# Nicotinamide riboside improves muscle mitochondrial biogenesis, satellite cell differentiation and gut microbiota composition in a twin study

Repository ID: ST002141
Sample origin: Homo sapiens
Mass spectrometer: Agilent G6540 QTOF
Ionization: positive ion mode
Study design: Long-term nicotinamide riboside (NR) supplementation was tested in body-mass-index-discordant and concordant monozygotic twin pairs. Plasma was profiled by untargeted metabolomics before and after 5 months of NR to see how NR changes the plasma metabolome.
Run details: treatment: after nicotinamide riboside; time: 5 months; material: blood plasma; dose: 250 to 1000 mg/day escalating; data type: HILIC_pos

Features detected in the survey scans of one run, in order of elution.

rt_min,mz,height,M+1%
9.55,428.380,3.9e2,-
9.56,199.131,5.6e2,-
9.56,322.287,5.4e2,-
9.56,380.338,5.4e2,-
9.56,419.315,3.7e2,-
9.57,143.117,5.9e2,-
9.57,145.985,5.4e2,-
9.57,218.982,4.5e2,-
9.58,275.934,4.5e2,-
9.59,424.362,7.2e2,-
9.59,208.132,6.9e2,-
9.60,84.959,4.4e2,-
9.61,435.324,1.0e3,-
9.61,272.232,4.4e2,-
9.62,90.935,3.8e2,-
9.64,193.142,7.7e2,-
9.64,512.415,6.4e2,-
9.64,408.371,4.2e2,-
9.65,129.102,7.6e2,-
9.65,600.468,3.9e2,-
9.66,195.185,5.4e2,-
9.66,675.676,4.3e2,-
9.68,237.234,5.0e2,-
9.70,452.393,5.0e2,-
9.70,226.157,3.8e2,-
9.71,468.390,6.2e2,-
9.71,336.324,6.1e2,-
9.71,279.160,6.1e2,-
9.71,139.049,5.8e2,-
9.71,312.362,4.1e2,-
9.71,89.059,3.8e2,-
9.72,369.384,5.6e2,-
9.72,380.335,4.7e2,-
9.72,428.339,4.6e2,-
9.73,408.365,5.9e2,-
9.73,227.175,5.7e2,-
9.73,193.930,5.2e2,-
9.73,540.445,4.7e2,-
9.73,439.382,4.6e2,-
9.73,146.080,4.0e2,-
9.73,708.502,3.9e2,-
9.74,284.293,4.4e2,-
9.74,218.984,4.1e2,-
9.75,111.055,4.5e2,-
9.75,212.145,4.1e2,-
9.76,380.340,4.0e2,-
9.77,325.202,5.3e2,-
9.77,358.366,5.2e2,-
9.78,364.339,5.0e2,-
9.79,218.986,5.3e2,-
9.79,537.529,4.9e2,-
9.79,203.064,3.9e2,-
9.80,675.673,4.6e2,-
9.80,133.074,4.1e2,-
9.81,123.087,5.7e2,-
9.81,103.050,4.5e2,-
9.81,226.160,4.4e2,-
9.81,272.234,4.0e2,-
9.82,222.113,1.4e3,-
9.82,199.129,4.4e2,-
9.82,377.324,4.1e2,-
9.84,350.328,4.8e2,-
9.86,393.291,5.1e2,-
9.86,199.136,4.9e2,-
9.87,104.071,1.0e3,-
9.87,162.127,5.3e2,-
9.87,380.336,5.1e2,-
9.87,408.369,4.9e2,-
9.87,211.087,4.7e2,-
9.87,310.313,4.1e2,-
9.88,141.959,9.2e2,-
9.88,537.532,4.8e2,-
9.89,235.093,5.1e2,-
9.90,708.510,5.5e2,-
9.90,223.218,3.8e2,-
9.92,272.230,7.5e2,-
9.92,235.002,5.2e2,-
9.92,538.537,3.9e2,-
9.95,114.065,3.9e2,-
9.96,496.421,4.9e2,-
9.96,316.320,4.8e2,-
9.96,237.169,4.3e2,-
9.97,146.080,4.3e2,-
9.98,227.178,5.9e2,-
9.98,540.449,4.5e2,-
9.98,291.904,4.1e2,-
9.99,142.097,7.3e2,-
9.99,208.136,6.3e2,-
10.00,177.957,3.7e2,-
10.01,210.157,3.9e2,-
10.02,237.171,6.7e2,-
10.02,556.442,5.6e2,-
10.02,124.039,4.4e2,-
10.03,512.413,4.9e2,-
10.04,239.081,6.6e2,-
10.04,310.311,5.5e2,-
10.04,452.395,4.9e2,-
10.04,195.186,4.7e2,-
10.04,182.140,4.1e2,-
10.06,165.112,6.4e2,-
